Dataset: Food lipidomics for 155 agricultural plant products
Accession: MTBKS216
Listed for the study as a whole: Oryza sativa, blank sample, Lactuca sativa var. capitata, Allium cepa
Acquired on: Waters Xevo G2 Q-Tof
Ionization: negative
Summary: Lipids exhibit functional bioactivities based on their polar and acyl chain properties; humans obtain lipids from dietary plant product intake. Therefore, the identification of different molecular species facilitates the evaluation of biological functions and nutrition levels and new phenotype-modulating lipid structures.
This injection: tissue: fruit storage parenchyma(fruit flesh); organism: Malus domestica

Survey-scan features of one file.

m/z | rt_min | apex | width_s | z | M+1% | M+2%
324.718 | 5.75 | 2.3e2 | 3 | - | - | -
814.593 | 5.75 | 1.4e2 | 2 | - | - | -
1030.695 | 5.75 | 3.0e2 | 3 | - | - | -
825.624 | 5.75 | 1.6e2 | 2 | - | - | -
903.665 | 5.76 | 3.6e2 | 2 | - | - | -
1051.756 | 5.76 | 3.0e2 | 4 | - | - | -
219.841 | 5.76 | 2.5e2 | 5 | - | - | -
871.684 | 5.76 | 1.6e2 | 2 | - | - | -
697.476 | 5.76 | 1.5e2 | 2 | - | - | -
123.056 | 5.76 | 1.2e2 | 1 | - | - | -
119.028 | 5.76 | 1.1e2 | 3 | - | - | -
219.846 | 5.76 | 3.5e2 | 4 | - | - | -
909.682 | 5.76 | 2.0e2 | 2 | - | - | -
137.003 | 5.76 | 2.6e2 | 2 | - | - | -
1052.740 | 5.76 | 1.7e2 | 3 | - | - | -
826.558 | 5.76 | 1.6e2 | 3 | - | - | -
221.846 | 5.76 | 1.5e2 | 4 | - | - | -
122.034 | 5.76 | 1.1e2 | 2 | - | - | -
870.715 | 5.77 | 3.8e2 | 3 | - | - | -
798.594 | 5.77 | 3.3e2 | 2 | - | - | -
824.629 | 5.77 | 1.9e2 | 3 | - | - | -
880.617 | 5.77 | 2.1e2 | 1 | - | - | -
671.477 | 5.78 | 4.3e2 | 3 | - | - | -
934.718 | 5.78 | 3.5e2 | 6 | 1 | 35 | -
111.009 | 5.78 | 1.4e2 | 2 | - | - | -
695.476 | 5.78 | 4.4e2 | 2 | - | - | -
1090.725 | 5.78 | 4.2e2 | 2 | - | - | -
324.711 | 5.78 | 2.4e2 | 1 | - | - | -
918.727 | 5.78 | 1.8e2 | 3 | - | - | -
876.636 | 5.78 | 3.5e2 | 3 | - | - | -
670.449 | 5.78 | 2.1e2 | 2 | - | - | -
227.934 | 5.78 | 1.1e2 | 3 | - | - | -
1064.730 | 5.79 | 2.8e2 | 3 | - | - | -
318.720 | 5.79 | 2.0e2 | 2 | - | - | -
197.810 | 5.79 | 4.1e2 | 1 | - | - | -
691.444 | 5.79 | 3.7e2 | 4 | - | - | -
1091.736 | 5.79 | 1.8e2 | 3 | - | - | -
954.653 | 5.80 | 2.4e2 | 2 | - | - | -
672.472 | 5.80 | 3.6e2 | 2 | - | - | -
187.941 | 5.80 | 2.2e2 | 3 | - | - | -
693.448 | 5.80 | 2.0e2 | 3 | - | - | -
146.873 | 5.80 | 1.1e2 | 3 | - | - | -
322.711 | 5.81 | 2.6e2 | 1 | - | - | -
1001.647 | 5.81 | 1.8e2 | 2 | - | - | -
975.696 | 5.81 | 1.6e2 | 2 | - | - | -
1187.726 | 5.81 | 2.6e2 | 2 | - | - | -
974.687 | 5.82 | 2.6e2 | 2 | - | - | -
1065.704 | 5.82 | 2.3e2 | 2 | - | - | -
331.958 | 5.82 | 2.0e2 | 1 | - | - | -
912.534 | 5.82 | 1.9e2 | 2 | - | - | -
910.604 | 5.82 | 1.8e2 | 2 | - | - | -
134.891 | 5.83 | 2.0e2 | 3 | - | - | -
1000.642 | 5.83 | 1.4e2 | 1 | - | - | -
324.718 | 5.83 | 1.2e2 | 2 | - | - | -
144.882 | 5.84 | 2.9e2 | 5 | - | - | -
146.965 | 5.84 | 1.6e2 | 4 | - | - | -
876.625 | 5.84 | 4.3e2 | 1 | - | - | -
299.201 | 5.84 | 3.6e2 | 4 | - | - | -
197.814 | 5.84 | 3.4e2 | 2 | - | - | -
888.661 | 5.84 | 3.2e2 | 1 | - | - | -
798.604 | 5.84 | 2.7e2 | 3 | - | - | -
115.920 | 5.84 | 1.8e2 | 2 | - | - | -
121.040 | 5.84 | 1.7e2 | 2 | - | - | -
903.654 | 5.85 | 3.9e2 | 2 | - | - | -
318.723 | 5.85 | 1.9e2 | 4 | - | - | -
1004.527 | 5.85 | 1.0e2 | 2 | - | - | -
200.863 | 5.85 | 1.0e2 | 2 | - | - | -
219.846 | 5.85 | 2.8e2 | 2 | - | - | -
842.607 | 5.85 | 1.6e2 | 4 | - | - | -
693.461 | 5.86 | 3.1e2 | 3 | - | - | -
124.051 | 5.86 | 2.2e2 | 2 | - | - | -
123.054 | 5.86 | 2.8e2 | 1 | - | - | -
670.452 | 5.86 | 2.8e2 | 4 | - | - | -
120.056 | 5.86 | 2.4e2 | 3 | - | - | -
691.443 | 5.86 | 2.5e2 | 2 | - | - | -
195.808 | 5.86 | 2.0e2 | 2 | - | - | -
199.800 | 5.87 | 3.0e2 | 3 | - | - | -
133.043 | 5.87 | 1.0e2 | 2 | - | - | -
745.633 | 5.87 | 4.5e2 | 2 | - | - | -
695.478 | 5.87 | 2.8e2 | 2 | - | - | -
878.627 | 5.87 | 1.9e2 | 3 | - | - | -
868.633 | 5.88 | 4.2e2 | 2 | - | - | -
130.042 | 5.88 | 1.1e2 | 3 | - | - | -
868.650 | 5.88 | 4.0e2 | 3 | - | - | -
671.471 | 5.88 | 3.6e2 | 3 | - | - | -
146.965 | 5.88 | 1.5e2 | 2 | - | - | -
121.043 | 5.89 | 1.5e2 | 2 | - | - | -
904.648 | 5.89 | 9.6e1 | 2 | - | - | -
187.941 | 5.89 | 2.4e2 | 2 | - | - | -
261.891 | 5.89 | 1.4e2 | 2 | - | - | -
691.433 | 5.89 | 3.0e2 | 2 | - | - | -
123.055 | 5.89 | 1.9e2 | 4 | - | - | -
903.643 | 5.90 | 3.4e2 | 4 | - | - | -
696.489 | 5.90 | 3.8e2 | 2 | - | - | -
299.211 | 5.90 | 1.5e2 | 2 | - | - | -
903.610 | 5.90 | 1.3e2 | 4 | - | - | -
221.847 | 5.91 | 1.8e2 | 3 | - | - | -
159.977 | 5.91 | 1.7e2 | 2 | - | - | -
109.037 | 5.91 | 4.7e2 | 2 | - | - | -
102.934 | 5.91 | 1.1e2 | 5 | - | - | -
740.650 | 5.92 | 2.3e2 | 2 | - | - | -
227.940 | 5.92 | 1.0e2 | 3 | - | - | -
134.032 | 5.93 | 1.6e2 | 2 | - | - | -
711.638 | 5.93 | 2.6e2 | 2 | - | - | -
922.692 | 5.93 | 1.8e2 | 4 | - | - | -
430.635 | 5.93 | 1.8e2 | 2 | - | - | -
691.434 | 5.94 | 3.9e2 | 2 | - | - | -
130.045 | 5.94 | 2.0e2 | 2 | - | - | -
728.627 | 5.94 | 2.0e2 | 3 | - | - | -
121.042 | 5.94 | 1.8e2 | 2 | - | - | -
124.051 | 5.94 | 3.6e2 | 2 | - | - | -
200.863 | 5.94 | 2.0e2 | 1 | - | - | -
670.447 | 5.94 | 1.8e2 | 2 | - | - | -
137.036 | 5.94 | 8.9e1 | 2 | - | - | -
710.630 | 5.95 | 4.6e2 | 5 | - | - | -
671.474 | 5.95 | 2.3e2 | 2 | - | - | -
898.698 | 5.95 | 2.6e2 | 3 | - | - | -
144.883 | 5.95 | 2.3e2 | 3 | - | - | -
700.602 | 5.95 | 1.8e2 | 2 | - | - | -
182.837 | 5.96 | 1.9e2 | 1 | - | - | -
693.455 | 5.96 | 2.4e2 | 2 | - | - | -
221.843 | 5.96 | 1.8e2 | 2 | - | - | -
107.026 | 5.96 | 1.2e2 | 1 | - | - | -
101.928 | 5.96 | 1.1e2 | 2 | - | - | -
1113.725 | 5.96 | 1.0e2 | 3 | - | - | -
695.472 | 5.96 | 2.5e2 | 3 | - | - | -
150.067 | 5.97 | 1.6e2 | 2 | - | - | -
299.202 | 5.97 | 3.9e2 | 4 | - | - | -
740.645 | 5.97 | 1.8e2 | 4 | - | - | -
923.698 | 5.97 | 1.6e2 | 3 | - | - | -
134.036 | 5.98 | 1.4e2 | 4 | - | - | -
219.848 | 5.98 | 2.0e2 | 2 | - | - | -
697.486 | 5.98 | 1.3e2 | 2 | - | - | -
144.879 | 5.99 | 2.9e2 | 2 | - | - | -
101.936 | 5.99 | 1.4e2 | 3 | - | - | -
693.444 | 5.99 | 2.9e2 | 3 | - | - | -
124.052 | 5.99 | 1.0e2 | 3 | - | - | -
1112.743 | 5.99 | 2.3e2 | 1 | - | - | -
195.812 | 5.99 | 2.2e2 | 5 | - | - | -
119.024 | 5.99 | 1.6e2 | 4 | - | - | -
671.470 | 6.00 | 3.3e2 | 3 | - | - | -
695.464 | 6.00 | 3.4e2 | 5 | - | - | -
117.018 | 6.00 | 1.5e2 | 2 | - | - | -
200.859 | 6.01 | 2.1e2 | 2 | - | - | -
887.664 | 6.02 | 3.5e2 | 2 | 1 | 23 | -
121.040 | 6.02 | 3.0e2 | 2 | - | - | -
1087.745 | 6.02 | 2.7e2 | 2 | - | - | -
960.630 | 6.03 | 3.1e2 | 2 | - | - | -
912.622 | 6.03 | 1.5e2 | 2 | - | - | -
142.883 | 6.03 | 3.0e2 | 3 | - | - | -
694.451 | 6.03 | 1.6e2 | 2 | - | - | -
802.562 | 6.04 | 2.4e2 | 2 | - | - | -
911.608 | 6.04 | 2.8e2 | 1 | - | - | -
122.035 | 6.04 | 1.0e2 | 2 | - | - | -
101.930 | 6.05 | 4.0e2 | 2 | - | - | -
894.629 | 6.05 | 2.0e2 | 2 | - | - | -
912.641 | 6.05 | 1.4e2 | 2 | - | - | -
927.573 | 6.05 | 2.3e2 | 6 | - | - | -
697.481 | 6.05 | 3.0e2 | 4 | - | - | -
320.717 | 6.06 | 4.0e2 | 5 | - | - | -
829.662 | 6.06 | 2.8e2 | 2 | - | - | -
299.203 | 6.07 | 3.7e2 | 1 | - | - | -
672.470 | 6.07 | 2.0e2 | 2 | - | - | -
195.813 | 6.07 | 1.6e2 | 1 | - | - | -
101.936 | 6.07 | 1.5e2 | 2 | - | - | -
322.721 | 6.07 | 3.6e2 | 4 | - | - | -
200.853 | 6.07 | 2.4e2 | 1 | - | - | -
960.656 | 6.07 | 2.4e2 | 2 | - | - | -
889.630 | 6.08 | 2.5e2 | 3 | - | - | -
144.881 | 6.08 | 3.8e2 | 5 | - | - | -
169.876 | 6.08 | 1.1e2 | 1 | - | - | -
894.630 | 6.09 | 2.4e2 | 1 | - | - | -
829.633 | 6.09 | 2.0e2 | 3 | - | - | -
891.635 | 6.09 | 1.1e2 | 3 | - | - | -
195.809 | 6.10 | 2.4e2 | 2 | - | - | -
123.054 | 6.10 | 2.3e2 | 2 | - | - | -
900.661 | 6.10 | 2.0e2 | 3 | - | - | -
130.040 | 6.10 | 1.1e2 | 1 | - | - | -
911.607 | 6.10 | 1.4e2 | 1 | - | - | -
1053.767 | 6.10 | 1.1e2 | 2 | - | - | -
320.709 | 6.10 | 2.3e2 | 2 | - | - | -
324.715 | 6.11 | 2.5e2 | 4 | - | - | -
144.923 | 6.11 | 1.3e2 | 4 | - | - | -
430.622 | 6.12 | 2.9e2 | 1 | - | - | -
134.034 | 6.12 | 2.0e2 | 2 | - | - | -
693.454 | 6.13 | 3.4e2 | 2 | - | - | -
137.008 | 6.13 | 1.2e2 | 2 | - | - | -
671.469 | 6.13 | 3.3e2 | 4 | - | - | -
914.685 | 6.13 | 1.9e2 | 2 | - | - | -
106.038 | 6.13 | 1.3e2 | 2 | - | - | -
695.463 | 6.14 | 4.2e2 | 2 | - | - | -
924.586 | 6.14 | 1.2e2 | 3 | - | - | -
901.668 | 6.14 | 2.3e2 | 1 | - | - | -
102.934 | 6.14 | 9.1e1 | 3 | - | - | -
849.637 | 6.15 | 2.3e2 | 2 | - | - | -
221.844 | 6.15 | 1.6e2 | 1 | - | - | -
320.715 | 6.15 | 4.1e2 | 2 | - | - | -
124.049 | 6.16 | 2.4e2 | 3 | - | - | -
672.470 | 6.16 | 2.4e2 | 1 | - | - | -
903.661 | 6.16 | 1.4e2 | 2 | - | - | -
